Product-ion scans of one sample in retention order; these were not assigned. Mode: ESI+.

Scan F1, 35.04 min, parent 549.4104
-----
- 110.9491 (7)
- 117.0937 (7)
- 119.0868 (7)
- 125.1272 (7)
- 133.0808 (9)
- 154.1699 (7)
- 296.2175 (7)
- 298.3428 (100)
- 299.3459 (14)
- 302.2270 (7)
- 333.1960 (9)
- 343.3745 (8)
- 371.2351 (7)
- 372.2158 (7)
- 382.0372 (9)
- 385.3630 (8)
- 397.2493 (8)
- 399.2788 (14)
- 403.3671 (8)
- 406.7648 (18)
- 421.2670 (7)
- 436.4695 (6)
- 437.2417 (6)
- 471.6906 (8)
- 476.3418 (9)
- 493.2289 (7)
- 524.4263 (6)
- 529.3634 (9)
- 543.3922 (7)
- 546.5049 (35)
- 547.3520 (16)
- 547.4822 (15)
-----

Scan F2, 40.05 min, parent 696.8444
-----
- 288.0458 (2)
- 290.1747 (16)
- 349.1863 (9)
- 391.3294 (9)
- 391.8729 (9)
- 424.9389 (20)
- 425.1983 (21)
- 428.9252 (9)
- 430.4885 (9)
- 430.9135 (49)
- 444.2997 (10)
- 478.3163 (20)
- 518.8359 (18)
- 519.8670 (5)
- 557.9623 (4)
- 558.2651 (7)
- 560.8696 (100)
- 562.8433 (16)
- 563.8047 (4)
- 564.4493 (14)
- 579.4305 (21)
- 601.8886 (42)
- 664.4363 (20)
- 694.1427 (12)
-----

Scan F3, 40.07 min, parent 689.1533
-----
- 107.9622 (5)
- 270.0713 (7)
- 280.1910 (7)
- 282.0544 (6)
- 283.0349 (5)
- 285.0069 (8)
- 288.0080 (5)
- 292.1850 (6)
- 296.1005 (7)
- 297.0903 (12)
- 300.0483 (6)
- 316.3763 (7)
- 327.0190 (5)
- 346.9652 (7)
- 347.9594 (5)
- 357.0726 (8)
- 358.0663 (5)
- 359.1021 (6)
- 361.0230 (16)
- 362.0108 (6)
- 413.2399 (6)
- 421.0211 (6)
- 429.0806 (17)
- 431.0808 (33)
- 432.0761 (39)
- 433.0788 (5)
- 435.0794 (5)
- 436.8694 (6)
- 492.0711 (5)
- 550.4215 (5)
- 565.0537 (7)
- 567.0421 (5)
- 574.1127 (7)
- 641.3845 (7)
- 687.1931 (28)
- 689.1604 (100)
-----

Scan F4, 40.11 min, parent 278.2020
-----
- 115.0296 (77)
- 121.0256 (100)
- 149.0214 (80)
-----

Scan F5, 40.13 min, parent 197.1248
-----
- 91.0496 (87)
- 94.0683 (61)
- 95.0432 (41)
- 96.0755 (46)
- 103.0514 (100)
- 105.0579 (12)
- 107.0462 (78)
- 109.0617 (31)
- 110.9734 (14)
- 113.0631 (39)
- 115.0458 (48)
- 117.0649 (43)
- 121.0585 (45)
- 122.0575 (35)
- 123.0843 (47)
- 141.0798 (30)
- 168.0581 (40)
-----

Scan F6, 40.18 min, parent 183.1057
-----
- 91.0485 (6)
- 97.0248 (37)
- 99.0424 (28)
- 100.1277 (6)
- 107.0602 (32)
- 109.0961 (100)
- 110.1357 (21)
- 111.0870 (26)
- 113.0436 (4)
- 114.0888 (25)
- 118.0002 (20)
- 121.0647 (14)
- 154.0615 (18)
-----

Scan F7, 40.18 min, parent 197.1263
-----
- 89.0293 (34)
- 91.0499 (34)
- 95.0401 (36)
- 97.0586 (36)
- 98.0569 (50)
- 99.0040 (17)
- 99.0536 (10)
- 102.0450 (48)
- 103.0521 (45)
- 105.0657 (35)
- 106.0540 (15)
- 106.9325 (5)
- 107.0493 (100)
- 109.0688 (64)
- 111.0391 (31)
- 115.0533 (13)
- 121.0318 (29)
- 123.0671 (37)
- 133.0587 (28)
- 135.0484 (35)
- 139.0346 (29)
- 143.9758 (29)
- 167.0729 (31)
-----

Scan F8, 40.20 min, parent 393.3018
-----
- 118.9768 (5)
- 255.1031 (4)
- 259.1416 (17)
- 280.2182 (5)
- 281.0745 (2)
- 281.1581 (11)
- 295.3609 (12)
- 311.0516 (8)
- 332.1931 (8)
- 345.0234 (1)
- 354.2587 (6)
- 373.2093 (11)
- 384.0894 (5)
- 393.2997 (100)
-----

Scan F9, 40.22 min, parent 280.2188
-----
- 94.9390 (46)
- 100.0802 (35)
- 126.0552 (41)
- 149.0119 (64)
- 234.0979 (31)
- 277.9855 (29)
- 278.2066 (100)
-----

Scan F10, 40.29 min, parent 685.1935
-----
- 268.9683 (2)
- 276.1636 (2)
- 281.0466 (4)
- 285.0089 (10)
- 287.0015 (3)
- 295.0935 (3)
- 299.0592 (15)
- 300.0638 (4)
- 301.1683 (6)
- 303.0239 (3)
- 308.0190 (4)
- 326.0267 (2)
- 341.0042 (7)
- 343.0006 (6)
- 352.8859 (2)
- 355.0685 (38)
- 356.0639 (14)
- 357.0652 (10)
- 359.0251 (33)
- 360.0301 (13)
- 361.0097 (6)
- 371.0983 (2)
- 400.9860 (2)
- 402.9657 (4)
- 411.1402 (2)
- 415.0508 (3)
- 418.9799 (8)
- 429.0850 (100)
- 430.0858 (29)
- 431.0819 (29)
- 432.0830 (8)
- 445.1187 (4)
- 446.1196 (3)
- 489.0429 (3)
- 563.0793 (2)
- 685.1981 (36)
-----

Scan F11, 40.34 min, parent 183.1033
-----
- 78.8955 (34)
- 89.0352 (53)
- 91.0452 (47)
- 92.0658 (35)
- 93.0392 (42)
- 97.0361 (40)
- 98.0295 (51)
- 107.0433 (80)
- 108.0456 (35)
- 109.0711 (36)
- 111.0556 (100)
- 115.0351 (64)
- 123.0491 (36)
- 125.0909 (45)
- 148.0373 (49)
- 155.0209 (9)
-----

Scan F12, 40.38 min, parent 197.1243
-----
- 90.9658 (19)
- 91.0426 (52)
- 95.0842 (38)
- 96.0374 (36)
- 97.0229 (40)
- 98.0443 (46)
- 100.0734 (45)
- 103.0527 (40)
- 107.0464 (100)
- 107.9235 (11)
- 108.0977 (40)
- 109.0901 (25)
- 110.0289 (29)
- 111.0383 (21)
- 117.0589 (56)
- 122.9956 (8)
- 123.1346 (29)
- 124.0483 (10)
- 124.1053 (12)
- 125.0520 (28)
- 135.0506 (31)
- 154.0687 (30)
-----

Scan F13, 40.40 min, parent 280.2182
-----
- 108.0445 (24)
- 113.9076 (17)
- 121.0448 (53)
- 122.1021 (8)
- 137.0322 (26)
- 149.0198 (100)
- 149.8193 (13)
- 262.9649 (18)
- 278.2126 (44)
-----

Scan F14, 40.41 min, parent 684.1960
-----
- 167.0551 (3)
- 266.9942 (5)
- 275.1525 (4)
- 281.0547 (5)
- 285.0153 (7)
- 287.0097 (4)
- 299.0703 (12)
- 301.1761 (7)
- 313.1178 (5)
- 324.9767 (4)
- 325.9812 (2)
- 342.9843 (4)
- 352.8959 (3)
- 354.7392 (2)
- 355.0674 (38)
- 356.0669 (14)
- 357.0738 (3)
- 359.0248 (26)
- 360.0303 (7)
- 361.0186 (6)
- 373.0858 (3)
- 415.0334 (2)
- 418.9982 (6)
- 420.9877 (5)
- 429.0868 (100)
- 430.0853 (63)
- 430.9088 (5)
- 431.0817 (28)
- 432.0887 (4)
- 433.0724 (3)
- 447.0981 (7)
- 476.9829 (2)
- 516.1072 (2)
- 564.0695 (2)
- 603.7709 (2)
- 684.2019 (41)
-----

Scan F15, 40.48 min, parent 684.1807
-----
- 266.9968 (4)
- 268.9822 (3)
- 280.2202 (7)
- 281.0504 (4)
- 285.0039 (10)
- 286.0162 (5)
- 295.0979 (3)
- 299.0549 (12)
- 300.0664 (3)
- 301.0587 (4)
- 303.0069 (5)
- 308.0177 (3)
- 313.1298 (3)
- 341.0109 (4)
- 355.0681 (29)
- 356.0682 (11)
- 357.0586 (8)
- 358.0556 (3)
- 359.0259 (22)
- 360.0199 (4)
- 361.0243 (6)
- 362.0553 (3)
- 371.1017 (2)
- 400.9918 (3)
- 401.0764 (3)
- 418.9843 (5)
- 429.0869 (100)
- 430.0844 (44)
- 430.9099 (3)
- 431.0858 (25)
- 432.0966 (5)
- 446.1394 (4)
- 489.0712 (3)
- 491.0388 (2)
- 652.1414 (3)
- 667.1802 (3)
-----

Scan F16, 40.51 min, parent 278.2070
-----
- 91.0427 (57)
- 119.0473 (36)
- 121.0296 (100)
- 149.0247 (39)
- 275.7556 (32)
- 276.1884 (50)
-----

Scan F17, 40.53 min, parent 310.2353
-----
- 100.0698 (29)
- 105.0631 (49)
- 107.9601 (45)
- 109.0744 (38)
- 137.1326 (43)
- 240.0660 (26)
- 270.2836 (36)
- 271.2681 (36)
- 308.0132 (13)
- 308.2640 (75)
- 310.2395 (100)
-----

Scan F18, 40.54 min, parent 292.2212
-----
- 91.0484 (34)
- 96.0356 (69)
- 97.9807 (48)
- 108.9986 (19)
- 115.9594 (100)
- 133.9724 (55)
- 146.0952 (73)
- 162.0557 (9)
- 281.9642 (10)
- 289.9287 (55)
-----

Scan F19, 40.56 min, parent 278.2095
-----
- 93.0250 (89)
- 99.0305 (53)
- 117.0677 (89)
- 133.0200 (21)
- 149.0244 (100)
- 190.0773 (45)
- 263.1099 (45)
-----

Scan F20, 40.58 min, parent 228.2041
-----
- 91.0456 (44)
- 92.9743 (8)
- 93.0582 (31)
- 95.0800 (100)
- 98.1004 (16)
- 99.0737 (20)
- 102.0964 (17)
- 105.0661 (18)
- 107.0917 (24)
- 109.0969 (62)
- 110.1003 (2)
- 111.0987 (15)
- 115.0941 (8)
- 120.0885 (20)
- 132.9521 (13)
- 154.1545 (15)
- 163.9332 (20)
-----

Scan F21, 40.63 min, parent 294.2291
-----
- 63.0719 (81)
- 96.0409 (81)
- 105.0664 (100)
- 115.9630 (88)
- 120.0958 (12)
- 126.0995 (33)
- 133.1106 (100)
- 160.2047 (23)
- 160.9624 (25)
-----

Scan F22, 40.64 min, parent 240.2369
-----
- 91.0583 (45)
- 95.0807 (96)
- 95.8879 (7)
- 96.0375 (23)
- 97.0985 (62)
- 100.0793 (61)
- 102.0318 (25)
- 109.1023 (62)
- 111.1061 (50)
- 112.0747 (18)
- 114.0886 (100)
- 116.9846 (22)
- 120.0847 (57)
- 120.9186 (15)
- 121.0717 (14)
- 123.1079 (17)
- 125.0986 (57)
- 125.8775 (8)
- 138.9536 (14)
- 149.1218 (20)
- 156.1384 (21)
- 215.8739 (4)
- 231.1170 (7)
-----

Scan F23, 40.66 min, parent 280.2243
-----
- 92.8881 (38)
- 100.0672 (26)
- 109.1170 (80)
- 111.0425 (30)
- 141.9312 (24)
- 149.0249 (100)
- 150.0215 (42)
- 207.9400 (20)
- 278.2309 (62)
-----

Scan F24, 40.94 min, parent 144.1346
-----
- 109.0547 (11)
- 112.0158 (100)
- 113.0264 (29)
- 115.0808 (21)
-----

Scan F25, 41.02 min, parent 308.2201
-----
- 92.0870 (96)
- 93.0621 (67)
- 100.0721 (100)
- 109.0610 (53)
- 121.0189 (73)
- 180.1053 (98)
- 254.1945 (38)
- 261.0609 (60)
- 264.2373 (56)
- 273.1505 (62)
- 279.0299 (49)
- 283.7867 (20)
- 290.2210 (40)
- 292.2170 (96)
- 306.2234 (76)
-----

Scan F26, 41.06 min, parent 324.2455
-----
- 93.0629 (17)
- 96.0526 (4)
- 98.9801 (12)
- 141.1051 (13)
- 167.1044 (3)
- 250.8982 (13)
- 265.9748 (6)
- 267.1080 (6)
- 281.0495 (5)
- 283.0844 (11)
- 284.1289 (2)
- 292.0457 (10)
- 298.3444 (2)
- 305.2389 (10)
- 322.2852 (15)
- 324.2497 (100)
-----

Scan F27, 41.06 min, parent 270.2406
-----
- 91.0497 (19)
- 95.0810 (100)
- 98.1012 (25)
- 99.0616 (23)
- 100.0712 (27)
- 109.0936 (33)
- 110.1032 (18)
- 110.8961 (4)
- 120.0406 (27)
- 121.0941 (28)
- 123.1166 (29)
- 130.0613 (27)
- 130.1492 (23)
- 147.1140 (16)
- 227.1768 (26)
-----

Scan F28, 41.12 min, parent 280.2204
-----
- 91.0500 (100)
- 105.0651 (81)
- 115.0525 (92)
- 117.0580 (67)
- 121.0217 (94)
- 126.0499 (71)
- 142.1257 (96)
- 149.0305 (77)
- 197.8355 (10)
- 210.2321 (13)
- 264.9047 (33)
- 277.9365 (25)
- 278.2108 (88)
-----

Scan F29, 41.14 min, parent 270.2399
-----
- 95.0784 (100)
- 96.0813 (61)
- 100.0818 (84)
- 107.1037 (35)
- 109.0955 (18)
- 139.1448 (52)
- 212.1253 (46)
-----

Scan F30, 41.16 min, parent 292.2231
-----
- 110.0547 (70)
- 113.0503 (58)
- 130.0396 (54)
- 133.0527 (58)
- 141.0603 (33)
- 292.2251 (100)
-----

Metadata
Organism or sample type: Bacteria (unidentified marine isolate)
Mass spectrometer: micrOTOF-Q II
Preparation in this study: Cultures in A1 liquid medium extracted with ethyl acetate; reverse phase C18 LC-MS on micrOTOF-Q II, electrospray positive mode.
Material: bacterial culture extract
Medium: A1 liquid medium
Method: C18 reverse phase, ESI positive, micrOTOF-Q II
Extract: ethyl acetate
Insecticidal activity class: C
Title: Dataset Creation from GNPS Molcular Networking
